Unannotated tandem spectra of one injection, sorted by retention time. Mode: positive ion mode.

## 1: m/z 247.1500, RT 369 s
83.0242 (5), 98.0274 (4), 103.0217 (6), 107.0279 (6), 120.0494 (23), 124.0573 (100), 148.0594 (17), 153.0418 (7), 154.0483 (24), 165.0929 (5), 172.0862 (6)

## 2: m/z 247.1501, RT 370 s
70.0269 (9), 98.0246 (10), 103.0201 (6), 107.0289 (13), 120.0504 (14), 124.0574 (100), 125.0575 (13), 148.0599 (42), 153.0404 (5), 154.0480 (16), 165.0876 (22)

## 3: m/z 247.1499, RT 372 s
70.0275 (5), 98.0269 (20), 103.0249 (7), 107.0267 (9), 120.0503 (30), 124.0574 (100), 148.0609 (30), 154.0476 (26)

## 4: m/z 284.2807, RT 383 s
72.0070 (3), 88.0405 (5), 102.0595 (13), 116.0763 (4), 284.2807 (100)

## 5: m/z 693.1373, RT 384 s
244.1154 (4), 309.2661 (7), 311.2829 (100), 312.2862 (19), 523.5042 (26), 675.1237 (37), 676.1251 (26), 677.1236 (16), 678.1263 (5), 679.1150 (5), 690.3526 (5), 693.1351 (96)

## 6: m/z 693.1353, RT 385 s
71.0467 (4), 311.2829 (100), 312.2862 (25), 381.2833 (5), 523.5048 (24), 524.5117 (5), 675.1243 (32), 676.1202 (22), 677.1274 (18), 679.1290 (7), 693.1387 (63)

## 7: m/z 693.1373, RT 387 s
309.2683 (6), 311.2818 (100), 312.2861 (13), 523.5022 (22), 675.1180 (10), 676.1296 (8), 693.1348 (13)

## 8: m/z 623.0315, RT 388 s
269.9224 (4), 287.9332 (5), 289.9311 (8), 290.9144 (5), 329.9457 (4), 331.9438 (12), 333.9388 (4), 351.9517 (9), 373.9552 (5), 393.9628 (27), 395.9615 (5), 413.9704 (17), 415.9659 (16), 455.9825 (20), 457.9776 (6), 475.9893 (27), 477.9843 (42), 478.9819 (4), 540.0036 (100), 541.0063 (10), 558.0151 (35), 623.0325 (90)

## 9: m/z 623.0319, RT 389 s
269.9215 (4), 289.9297 (9), 290.9129 (5), 291.9254 (5), 329.9486 (4), 331.9424 (13), 351.9504 (10), 353.9467 (6), 373.9547 (5), 393.9627 (24), 395.9586 (4), 413.9701 (15), 415.9663 (15), 455.9817 (20), 457.9785 (7), 475.9891 (26), 477.9850 (36), 540.0038 (100), 541.0057 (9), 558.0153 (31), 623.0317 (84)

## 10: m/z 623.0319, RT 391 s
289.9290 (6), 290.9138 (4), 329.9471 (4), 331.9436 (11), 333.9385 (4), 351.9502 (7), 353.9466 (5), 373.9565 (4), 393.9627 (20), 395.9576 (4), 413.9701 (15), 415.9657 (12), 455.9828 (19), 457.9778 (6), 475.9892 (21), 477.9846 (41), 540.0037 (100), 541.0068 (8), 558.0150 (31), 623.0320 (82)

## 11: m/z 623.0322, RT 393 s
125.9621 (6), 269.9227 (6), 287.9333 (4), 289.9294 (7), 290.9134 (5), 309.9408 (4), 329.9474 (5), 331.9436 (14), 333.9400 (4), 351.9503 (8), 353.9452 (5), 373.9561 (5), 393.9631 (26), 395.9593 (4), 413.9690 (16), 415.9651 (13), 455.9820 (21), 457.9782 (7), 475.9890 (23), 477.9848 (40), 478.9840 (4), 540.0044 (100), 541.0041 (10), 558.0154 (31), 623.0320 (78)

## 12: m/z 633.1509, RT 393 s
149.0165 (1), 213.1014 (1), 223.0430 (4), 224.0479 (2), 225.0399 (3), 226.0269 (1), 227.0264 (1), 233.1092 (1), 281.0343 (1), 284.9978 (4), 285.9941 (2), 286.9912 (3), 287.9905 (1), 299.0502 (4), 300.0507 (2), 301.0452 (2), 314.1610 (1), 355.0587 (2), 356.0646 (4), 357.0582 (9), 358.0591 (3), 359.0235 (1), 361.0217 (2), 371.0941 (2), 373.0916 (2), 431.0786 (1), 631.3282 (2), 633.1494 (100)

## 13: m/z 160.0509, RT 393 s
115.0254 (13), 116.0193 (4), 117.0283 (9), 130.0360 (100), 131.0409 (9), 132.0522 (21), 142.0375 (4), 143.0441 (28), 160.0508 (17)

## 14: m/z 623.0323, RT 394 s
269.9217 (6), 289.9300 (10), 290.9123 (4), 291.9261 (6), 331.9424 (14), 333.9396 (4), 351.9494 (10), 353.9439 (5), 355.0596 (5), 373.9544 (4), 393.9633 (26), 395.9617 (4), 413.9696 (16), 415.9658 (15), 455.9818 (22), 457.9785 (6), 475.9889 (23), 477.9853 (39), 540.0035 (100), 541.0087 (7), 558.0145 (33), 623.0314 (85)

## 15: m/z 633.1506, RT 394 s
73.0093 (1), 223.0439 (5), 224.0466 (2), 225.0267 (3), 226.0244 (1), 227.0232 (2), 268.9803 (1), 283.0359 (2), 284.9972 (4), 285.9955 (2), 286.9916 (3), 297.0723 (1), 299.0471 (3), 300.0503 (1), 301.0466 (5), 302.0508 (1), 343.0082 (1), 355.0575 (3), 356.0601 (4), 357.0574 (8), 358.0570 (3), 359.0170 (2), 359.0617 (2), 360.0194 (1), 361.0203 (1), 371.0959 (1), 373.0840 (1), 633.1509 (100)

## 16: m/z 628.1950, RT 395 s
73.0084 (7), 167.0320 (7), 207.0110 (6), 223.0445 (48), 224.0461 (13), 225.0245 (32), 226.0257 (6), 266.9830 (13), 281.0373 (13), 284.9963 (35), 285.9943 (13), 297.0669 (9), 299.0494 (43), 300.0516 (11), 301.0487 (7), 303.0070 (6), 341.0095 (8), 355.0600 (100), 356.0604 (29), 357.0598 (23), 359.0180 (24), 360.0186 (8), 361.0175 (6), 371.0904 (15), 372.0925 (7), 373.0773 (6), 429.0843 (7), 625.0391 (12)

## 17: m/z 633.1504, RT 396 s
149.0197 (2), 223.0441 (6), 225.0283 (6), 226.0249 (2), 227.0264 (2), 266.9847 (2), 267.9852 (2), 268.9805 (2), 282.0349 (2), 283.0347 (2), 284.9994 (5), 285.9951 (2), 286.9951 (6), 299.0493 (6), 300.0478 (5), 301.0458 (5), 343.0016 (2), 355.0606 (10), 356.0612 (4), 357.0562 (14), 358.0586 (4), 359.0149 (2), 360.0178 (2), 361.0227 (2), 371.0868 (2), 372.0922 (2), 373.0850 (4), 633.1498 (100)

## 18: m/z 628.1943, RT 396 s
167.0312 (8), 207.0111 (7), 223.0444 (61), 224.0460 (17), 225.0250 (28), 226.0253 (6), 229.1381 (6), 266.9836 (18), 281.0361 (15), 282.0389 (7), 284.9964 (48), 285.9974 (11), 286.9919 (7), 299.0475 (53), 300.0490 (16), 301.0460 (7), 341.0096 (8), 355.0595 (100), 356.0602 (33), 357.0574 (25), 358.0592 (8), 359.0208 (25), 360.0218 (9), 371.0901 (18), 372.0892 (9), 373.0824 (6), 429.0820 (7), 625.0347 (10)

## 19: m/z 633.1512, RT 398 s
127.0568 (4), 223.0448 (5), 284.9965 (11), 285.9999 (6), 286.9918 (4), 288.0073 (4), 299.0479 (10), 300.0521 (5), 301.0539 (7), 314.1585 (7), 341.1654 (4), 342.0069 (5), 355.0623 (5), 356.0559 (6), 357.0599 (13), 358.0577 (6), 360.0206 (5), 362.0138 (5), 373.0905 (5), 437.1810 (4), 630.3113 (5), 631.3173 (4), 631.4437 (5), 633.1484 (100)

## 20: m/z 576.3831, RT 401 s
133.0603 (1), 144.0484 (1), 166.0668 (1), 177.0914 (1), 178.8794 (2), 326.1988 (1), 327.1991 (1), 461.2749 (1), 519.2757 (1), 573.4321 (2), 574.4282 (2), 576.3823 (100)

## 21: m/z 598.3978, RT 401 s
133.0591 (4), 166.0644 (3), 283.2520 (2), 311.2815 (3), 312.3134 (3), 333.1761 (3), 596.5956 (7), 598.3969 (100)

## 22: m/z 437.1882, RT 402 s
105.0355 (5), 209.0553 (5), 229.1358 (10), 437.1857 (100)

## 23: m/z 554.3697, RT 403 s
95.0535 (5), 133.0597 (4), 136.0509 (3), 137.1049 (2), 171.1322 (3), 195.0909 (2), 200.1201 (8), 229.1360 (13), 244.1133 (3), 245.0942 (7), 263.1252 (7), 283.2475 (4), 298.2610 (4), 326.1972 (21), 327.2027 (4), 355.0580 (3), 360.1826 (9), 420.1418 (2), 551.2812 (3), 551.4999 (9), 551.6272 (11), 552.2823 (3), 552.3782 (2), 552.5060 (4), 552.6349 (4), 554.3693 (100)

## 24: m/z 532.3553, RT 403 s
85.0670 (3), 105.0401 (3), 127.0570 (3), 133.0574 (3), 155.0565 (5), 229.1365 (13), 230.1365 (3), 262.2321 (3), 282.2639 (3), 361.1889 (4), 417.2504 (5), 495.2967 (12), 529.3706 (3), 532.3533 (100)

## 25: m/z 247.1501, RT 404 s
83.0237 (6), 98.0280 (5), 107.0303 (10), 120.0512 (19), 124.0574 (100), 148.0598 (32), 149.0651 (5), 154.0469 (13), 165.0892 (5), 189.0928 (6)

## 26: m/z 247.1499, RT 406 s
98.0267 (5), 120.0508 (10), 124.0574 (100), 148.0607 (37), 154.0484 (12), 165.0871 (7)

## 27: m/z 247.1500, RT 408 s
70.0265 (4), 103.0217 (5), 107.0294 (10), 120.0504 (19), 124.0575 (100), 125.0586 (10), 148.0603 (36), 154.0476 (13), 165.0882 (13)

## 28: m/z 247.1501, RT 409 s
107.0291 (6), 120.0504 (12), 124.0572 (100), 125.0595 (6), 148.0593 (22), 154.0475 (9), 165.0894 (8)

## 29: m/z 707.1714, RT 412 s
149.0181 (2), 167.0315 (2), 223.0441 (7), 224.0447 (2), 225.0371 (3), 281.0366 (2), 284.9936 (5), 286.9924 (3), 299.0488 (6), 299.2419 (2), 300.0482 (3), 301.0480 (6), 341.0070 (4), 343.0061 (4), 355.0609 (8), 356.0615 (6), 357.0581 (13), 358.0650 (3), 359.0216 (4), 360.0125 (2), 361.0189 (6), 362.0158 (2), 371.0952 (2), 373.0771 (2), 430.0908 (2), 431.0807 (4), 537.5213 (4), 707.1704 (100)

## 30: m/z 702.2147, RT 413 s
73.0086 (9), 167.0314 (9), 223.0452 (42), 224.0459 (12), 225.0259 (23), 266.9833 (9), 281.0361 (10), 284.9966 (28), 285.9951 (12), 297.0706 (10), 299.0492 (52), 300.0501 (13), 301.0475 (8), 312.2863 (6), 341.0073 (18), 355.0603 (100), 356.0617 (48), 357.0583 (18), 358.0546 (7), 359.0178 (39), 360.0201 (17), 361.0190 (12), 371.0907 (23), 372.0916 (8), 373.0861 (10), 429.0794 (24), 430.0839 (10), 431.0822 (7)

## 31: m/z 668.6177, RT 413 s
109.0690 (4), 149.0161 (5), 225.0240 (6), 239.0748 (10), 283.2494 (90), 284.2530 (21), 299.0494 (6), 311.2825 (100), 312.2867 (16), 341.0081 (13), 355.0597 (10), 359.0194 (34), 360.0224 (9), 361.0190 (7), 668.6188 (34)

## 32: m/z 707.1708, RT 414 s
73.0092 (2), 223.0444 (6), 224.0445 (2), 225.0247 (3), 225.0401 (4), 266.9813 (2), 281.0358 (3), 284.9971 (4), 285.9964 (2), 286.9953 (3), 299.0496 (8), 300.0504 (4), 301.0470 (6), 341.0074 (2), 355.0594 (11), 356.0600 (7), 357.0567 (14), 358.0564 (3), 359.0183 (7), 360.0186 (5), 361.0158 (7), 362.0157 (3), 371.0926 (2), 372.0921 (2), 373.0893 (3), 431.0810 (3), 537.5184 (2), 707.1711 (100)

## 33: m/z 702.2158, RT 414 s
73.0090 (7), 149.0185 (10), 167.0316 (8), 223.0450 (47), 224.0463 (12), 225.0245 (27), 266.9843 (10), 281.0369 (14), 284.9966 (34), 285.9972 (10), 297.0696 (10), 299.0491 (46), 300.0490 (14), 301.0463 (9), 341.0072 (17), 355.0601 (100), 356.0613 (37), 357.0573 (25), 358.0589 (8), 359.0182 (46), 360.0211 (16), 361.0172 (9), 371.0925 (26), 372.0921 (9), 373.0817 (8), 429.0821 (26), 430.0809 (10), 445.1161 (8)

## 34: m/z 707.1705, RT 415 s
73.0078 (2), 223.0441 (5), 224.0446 (4), 225.0241 (5), 266.9828 (1), 268.9794 (2), 283.0351 (2), 284.9950 (5), 286.0030 (2), 286.9950 (5), 299.0524 (6), 300.0526 (4), 301.0453 (6), 341.0040 (2), 355.0588 (9), 356.0586 (8), 357.0573 (13), 358.0612 (3), 359.0266 (2), 360.0220 (3), 361.0179 (5), 362.0175 (2), 372.0934 (3), 373.0887 (4), 430.0836 (2), 431.0825 (4), 537.5198 (2), 707.1713 (100)

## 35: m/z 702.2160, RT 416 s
73.0088 (10), 149.0186 (12), 167.0318 (7), 207.0119 (7), 223.0453 (34), 224.0464 (9), 225.0253 (23), 266.9827 (6), 281.0379 (17), 284.9970 (31), 285.9955 (5), 297.0694 (10), 299.0495 (42), 300.0496 (10), 301.0476 (5), 341.0065 (11), 355.0599 (100), 356.0611 (36), 357.0591 (19), 359.0184 (46), 360.0197 (14), 361.0152 (7), 371.0927 (26), 372.0903 (13), 373.0746 (8), 429.0818 (21), 430.0804 (10), 445.1158 (9)

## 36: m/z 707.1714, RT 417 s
149.0199 (2), 167.0302 (3), 223.0456 (7), 224.0447 (3), 225.0416 (5), 226.0247 (2), 267.9909 (2), 281.0360 (2), 284.9937 (5), 299.0496 (11), 300.0475 (6), 301.0468 (8), 302.0445 (2), 341.0113 (3), 343.0190 (2), 355.0585 (8), 356.0615 (7), 357.0587 (13), 359.0205 (5), 361.0187 (9), 362.0183 (3), 372.0954 (2), 373.0875 (4), 374.0851 (2), 431.0774 (3), 537.4856 (2), 537.5165 (3), 707.1705 (100)

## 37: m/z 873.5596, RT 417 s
318.9583 (1), 379.2734 (2), 605.2994 (1), 631.3304 (1), 643.5251 (4), 644.5302 (5), 645.3399 (1), 645.5409 (2), 711.5022 (3), 713.5139 (1), 870.5588 (1), 871.5477 (1), 871.6248 (1), 873.5598 (100)

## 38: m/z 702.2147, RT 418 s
73.0085 (13), 144.0370 (9), 149.0194 (10), 223.0442 (46), 224.0478 (13), 225.0227 (17), 225.0383 (20), 266.9808 (15), 281.0348 (17), 282.0355 (10), 284.9926 (38), 299.0477 (51), 300.0478 (15), 311.2859 (11), 312.2865 (23), 313.2881 (8), 341.0037 (8), 355.0597 (100), 356.0635 (36), 357.0630 (17), 359.0182 (58), 360.0207 (16), 361.0191 (13), 368.2694 (9), 369.2558 (15), 371.0921 (39), 429.0838 (17), 430.0776 (10)

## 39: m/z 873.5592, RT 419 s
145.0222 (1), 379.2731 (1), 605.3049 (1), 617.3091 (1), 631.3303 (1), 643.5308 (3), 644.5288 (3), 645.3465 (1), 659.3516 (1), 711.5009 (3), 712.5042 (1), 870.5531 (1), 871.5642 (1), 873.5600 (100)

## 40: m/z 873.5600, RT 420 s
230.9734 (1), 268.8049 (1), 362.2625 (1), 381.2888 (1), 605.2945 (1), 606.2974 (1), 617.3137 (1), 631.3255 (1), 643.5267 (4), 644.5298 (5), 645.3425 (1), 645.5316 (2), 711.5004 (3), 712.5153 (1), 713.5202 (1), 869.5601 (1), 870.5393 (1), 873.5587 (100)

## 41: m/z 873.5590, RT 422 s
379.2708 (4), 380.2682 (1), 605.2997 (2), 643.5276 (13), 644.5322 (18), 645.5299 (4), 711.5116 (2), 870.5494 (3), 873.5610 (100)

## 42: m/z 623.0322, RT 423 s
125.9625 (5), 269.9228 (4), 287.9344 (5), 289.9292 (8), 290.9143 (5), 291.9257 (5), 329.9479 (4), 331.9422 (11), 351.9496 (10), 353.9458 (5), 393.9625 (27), 395.9567 (4), 413.9701 (16), 415.9671 (13), 455.9820 (18), 457.9789 (6), 475.9900 (22), 477.9855 (39), 478.9853 (4), 540.0041 (100), 541.0073 (9), 558.0147 (31), 623.0319 (89)

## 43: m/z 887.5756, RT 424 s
383.2232 (1), 725.5226 (2), 726.5269 (1), 885.5433 (1), 887.5755 (100)

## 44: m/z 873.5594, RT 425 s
198.9528 (2), 379.2768 (3), 605.3002 (3), 643.5259 (17), 644.5289 (19), 645.5369 (4), 870.5489 (5), 871.5428 (2), 871.5905 (2), 873.5587 (100)

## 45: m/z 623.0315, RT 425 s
125.9621 (4), 269.9211 (6), 287.9356 (4), 289.9301 (8), 290.9152 (5), 291.9250 (4), 311.9344 (4), 329.9461 (5), 331.9428 (13), 333.9386 (5), 351.9504 (9), 353.9471 (5), 373.9560 (6), 393.9634 (27), 395.9601 (4), 413.9699 (18), 415.9673 (14), 455.9830 (20), 457.9778 (8), 475.9903 (25), 477.9850 (40), 478.9836 (5), 540.0037 (100), 541.0070 (10), 558.0148 (31), 623.0311 (89)

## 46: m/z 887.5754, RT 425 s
725.5221 (2), 726.5220 (1), 887.5752 (100)

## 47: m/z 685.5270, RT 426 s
81.0328 (11), 95.0515 (8), 96.9933 (5), 108.9960 (18), 109.0697 (11), 111.0875 (6), 123.0871 (9), 125.1026 (6), 127.0114 (12), 137.1045 (13), 183.0428 (10), 201.0519 (5), 207.1905 (9), 225.2040 (8), 243.1153 (5), 243.2160 (6), 297.2306 (5), 297.2641 (7), 299.2450 (92), 300.2478 (21), 311.2809 (17), 327.2370 (12), 369.2549 (100), 370.2582 (20), 387.2660 (4), 523.4708 (7), 682.6324 (5), 685.5236 (8)

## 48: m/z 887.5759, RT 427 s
725.5199 (2), 726.5273 (1), 887.5754 (100)

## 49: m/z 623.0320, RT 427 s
269.9214 (5), 289.9306 (6), 290.9124 (5), 291.9261 (4), 331.9420 (12), 351.9510 (9), 353.9460 (5), 393.9626 (23), 395.9582 (5), 413.9714 (14), 415.9653 (12), 455.9817 (20), 457.9791 (6), 475.9897 (21), 477.9858 (37), 540.0039 (100), 541.0074 (9), 558.0147 (31), 623.0311 (89)

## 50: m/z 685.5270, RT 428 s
80.9962 (7), 84.9910 (8), 95.0508 (9), 97.0677 (8), 108.9986 (12), 109.0690 (19), 111.0850 (11), 123.0869 (14), 125.1040 (6), 127.0097 (17), 137.1050 (12), 145.0231 (8), 151.1228 (6), 183.0426 (14), 207.1916 (10), 225.2009 (9), 243.2122 (6), 297.2255 (6), 297.2667 (9), 299.2446 (100), 300.2492 (34), 311.2839 (16), 327.2404 (13), 355.2394 (8), 369.2538 (87), 370.2575 (20), 425.2811 (5), 682.6334 (5)

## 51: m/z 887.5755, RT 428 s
725.5208 (2), 726.5223 (1), 887.5751 (100)

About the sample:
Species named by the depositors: Skin microbe isolates
MS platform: impact HD
Study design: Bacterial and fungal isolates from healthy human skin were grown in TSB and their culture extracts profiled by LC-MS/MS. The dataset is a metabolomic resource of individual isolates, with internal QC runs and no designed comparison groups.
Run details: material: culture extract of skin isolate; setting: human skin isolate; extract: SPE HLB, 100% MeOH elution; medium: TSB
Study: Human Skin Microbiome Isolates
